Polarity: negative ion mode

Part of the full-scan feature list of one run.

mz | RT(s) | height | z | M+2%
198.870 | 955 | 1.6e1 | - | -
713.184 | 956 | 3.2e1 | - | -
381.175 | 956 | 2.1e1 | - | -
263.166 | 956 | 2.1e1 | - | -
144.923 | 956 | 3.5e1 | - | -
198.863 | 956 | 2.3e1 | - | -
713.464 | 956 | 8.1e0 | - | -
293.180 | 957 | 3.8e1 | - | -
197.859 | 957 | 2.1e1 | - | -
316.780 | 957 | 1.2e1 | - | -
471.337 | 958 | 9.1e0 | - | -
234.823 | 958 | 4.0e1 | - | -
169.875 | 959 | 1.5e1 | - | -
499.368 | 959 | 2.6e1 | - | -
141.927 | 959 | 1.4e1 | - | -
500.358 | 959 | 1.1e1 | - | -
184.868 | 960 | 2.8e1 | - | -
281.248 | 960 | 8.1e0 | - | -
136.894 | 960 | 4.3e1 | - | -
308.750 | 960 | 2.1e1 | - | -
355.154 | 960 | 1.3e1 | - | -
123.900 | 960 | 9.1e0 | - | -
763.558 | 961 | 1.4e1 | - | -
901.667 | 961 | 1.2e1 | - | -
201.856 | 961 | 4.3e1 | - | -
714.190 | 961 | 2.2e1 | - | -
118.932 | 961 | 1.9e1 | - | -
299.784 | 962 | 1.8e1 | - | -
222.846 | 962 | 1.4e1 | - | -
372.704 | 962 | 1.1e1 | - | -
409.276 | 963 | 2.7e1 | - | -
655.499 | 963 | 2.6e1 | - | -
926.234 | 963 | 1.7e1 | - | -
300.788 | 963 | 1.0e1 | - | -
101.931 | 964 | 4.6e1 | - | -
183.858 | 964 | 1.4e1 | - | -
123.903 | 964 | 8.1e0 | - | -
465.338 | 965 | 2.3e1 | - | -
274.788 | 965 | 1.6e1 | - | -
637.144 | 965 | 1.1e1 | - | -
136.893 | 965 | 3.7e1 | - | -
118.929 | 965 | 2.2e1 | - | -
102.932 | 965 | 1.5e1 | - | -
184.867 | 966 | 3.2e1 | - | -
406.274 | 966 | 3.2e1 | - | -
216.852 | 966 | 3.1e1 | - | -
125.929 | 966 | 3.7e1 | - | -
272.788 | 966 | 2.9e1 | - | -
327.244 | 966 | 1.6e1 | - | -
283.790 | 966 | 1.5e1 | - | -
467.321 | 967 | 4.0e1 | - | -
655.506 | 967 | 3.9e1 | - | -
182.985 | 967 | 8.1e0 | - | -
135.895 | 967 | 1.5e1 | - | -
162.841 | 967 | 1.4e1 | - | -
118.904 | 967 | 1.1e1 | - | -
686.507 | 967 | 1.1e1 | - | -
219.834 | 968 | 9.7e0 | - | -
479.348 | 968 | 7.1e0 | - | -
901.680 | 968 | 2.1e1 | - | -
763.561 | 968 | 1.7e1 | - | -
406.691 | 968 | 1.4e1 | - | -
468.326 | 969 | 1.4e1 | - | -
486.296 | 969 | 1.2e1 | - | -
218.830 | 970 | 3.1e1 | - | -
467.313 | 971 | 3.5e1 | - | -
174.864 | 971 | 1.1e1 | - | -
118.926 | 972 | 1.9e1 | - | -
102.936 | 972 | 1.8e1 | - | -
641.408 | 972 | 9.1e0 | - | -
806.601 | 972 | 1.6e1 | 1 | -
125.929 | 973 | 3.8e1 | - | -
293.182 | 973 | 3.7e1 | - | -
925.225 | 973 | 3.7e1 | - | -
216.855 | 973 | 2.8e1 | - | -
274.791 | 973 | 1.9e1 | - | -
220.823 | 974 | 1.8e1 | - | -
764.580 | 974 | 1.1e1 | - | -
264.171 | 974 | 1.0e1 | - | -
706.482 | 974 | 9.1e0 | - | -
276.788 | 974 | 8.1e0 | - | -
509.330 | 975 | 1.4e1 | - | -
195.813 | 975 | 1.6e1 | - | -
102.931 | 975 | 1.4e1 | - | -
197.858 | 976 | 1.8e1 | - | -
692.530 | 976 | 1.2e1 | - | -
681.521 | 976 | 9.1e0 | - | -
118.904 | 977 | 1.4e1 | - | -
457.313 | 977 | 1.1e1 | - | -
142.945 | 977 | 1.0e1 | - | -
234.821 | 977 | 3.9e1 | - | -
185.860 | 977 | 1.4e1 | - | -
114.933 | 978 | 2.8e1 | - | -
734.015 | 978 | 1.2e1 | - | -
135.899 | 978 | 1.2e1 | - | -
466.341 | 978 | 6.7e0 | - | -
201.856 | 978 | 4.0e1 | - | -
743.434 | 978 | 1.2e1 | - | -
306.755 | 978 | 1.0e1 | - | -
408.668 | 978 | 7.1e0 | - | -
904.693 | 978 | 6.1e0 | - | -
713.176 | 979 | 3.4e1 | - | -
208.824 | 979 | 1.1e1 | - | -
311.167 | 979 | 5.1e0 | - | -
406.267 | 979 | 2.7e1 | - | -
925.241 | 979 | 2.6e1 | - | -
574.437 | 979 | 2.1e1 | - | -
407.272 | 979 | 1.8e1 | - | -
355.149 | 979 | 7.1e0 | - | -
901.685 | 980 | 2.8e1 | - | -
760.612 | 980 | 1.1e1 | - | -
201.861 | 980 | 4.1e1 | - | -
216.853 | 980 | 2.5e1 | - | -
445.084 | 980 | 2.4e1 | - | -
141.928 | 980 | 7.1e0 | - | -
742.442 | 981 | 1.6e1 | - | -
355.301 | 981 | 8.1e0 | - | -
806.626 | 981 | 1.4e1 | - | -
183.856 | 981 | 8.8e0 | - | -
713.502 | 981 | 6.3e0 | - | -
195.810 | 982 | 2.1e1 | - | -
182.989 | 983 | 1.6e1 | - | -
208.830 | 983 | 9.1e0 | - | -
717.578 | 983 | 9.1e0 | - | -
293.180 | 983 | 3.5e1 | - | -
201.856 | 983 | 3.3e1 | - | -
627.441 | 983 | 1.5e1 | - | -
184.864 | 984 | 3.6e1 | - | -
805.632 | 984 | 2.9e1 | - | -
263.168 | 984 | 2.2e1 | - | -
197.856 | 984 | 1.4e1 | - | -
667.513 | 985 | 2.3e1 | - | -
236.819 | 985 | 2.0e1 | - | -
216.850 | 985 | 1.8e1 | - | -
425.371 | 985 | 2.3e1 | - | -
925.235 | 986 | 3.1e1 | - | -
102.934 | 986 | 1.5e1 | - | -
789.226 | 986 | 1.3e1 | - | -
141.922 | 986 | 1.1e1 | - | -
114.935 | 986 | 2.5e1 | - | -
926.227 | 986 | 1.6e1 | - | -
237.818 | 986 | 6.1e0 | - | -
197.810 | 987 | 2.2e1 | - | -
234.825 | 987 | 4.3e1 | - | -
160.843 | 987 | 2.0e1 | - | -
123.904 | 987 | 9.1e0 | - | -
299.776 | 987 | 9.1e0 | - | -
637.164 | 988 | 1.3e1 | - | -
682.531 | 988 | 1.3e1 | - | -
1001.230 | 988 | 1.0e1 | - | -
573.181 | 988 | 5.1e0 | - | -
758.432 | 988 | 1.7e1 | - | -
759.589 | 988 | 1.3e1 | - | -
925.247 | 989 | 3.2e1 | - | -
614.480 | 989 | 1.3e1 | - | -
126.929 | 989 | 6.1e0 | - | -
901.684 | 989 | 3.4e1 | - | -
574.428 | 989 | 1.3e1 | - | -
426.377 | 989 | 4.9e0 | - | -
613.465 | 990 | 3.1e1 | - | -
407.275 | 990 | 1.3e1 | - | -
235.817 | 990 | 1.1e1 | - | -
805.633 | 990 | 4.2e1 | - | -
713.178 | 990 | 3.2e1 | - | -
465.346 | 990 | 2.6e1 | - | -
681.510 | 990 | 2.5e1 | - | -
135.894 | 990 | 1.8e1 | - | -
120.899 | 990 | 5.1e0 | - | -
406.272 | 991 | 3.3e1 | - | -
763.576 | 991 | 3.1e1 | - | -
263.163 | 991 | 2.6e1 | - | -
1001.264 | 991 | 1.6e1 | - | -
118.900 | 991 | 1.1e1 | - | -
509.346 | 992 | 3.0e1 | - | -
185.866 | 992 | 9.1e0 | - | -
613.454 | 992 | 3.7e1 | - | -
806.609 | 992 | 2.6e1 | - | -
120.995 | 992 | 2.2e1 | - | -
523.349 | 993 | 4.1e1 | - | -
713.497 | 993 | 2.9e1 | - | -
308.760 | 993 | 7.4e0 | - | -
236.825 | 994 | 1.7e1 | - | -
759.617 | 994 | 1.5e1 | - | -
807.640 | 994 | 1.5e1 | - | -
164.837 | 994 | 6.1e0 | - | -
685.502 | 994 | 2.0e1 | - | -
637.148 | 994 | 1.1e1 | - | -
138.892 | 994 | 4.1e0 | - | -
222.838 | 995 | 1.0e1 | - | -
208.827 | 995 | 6.1e0 | - | -
706.503 | 995 | 6.1e0 | - | -
101.934 | 995 | 3.8e1 | - | -
681.520 | 995 | 2.8e1 | - | -
926.243 | 996 | 2.2e1 | - | -
682.512 | 996 | 1.5e1 | - | -
523.356 | 997 | 3.1e1 | - | -
764.572 | 997 | 1.9e1 | - | -
160.840 | 997 | 1.4e1 | - | -
468.355 | 997 | 2.4e1 | - | -
795.616 | 997 | 6.9e0 | - | -
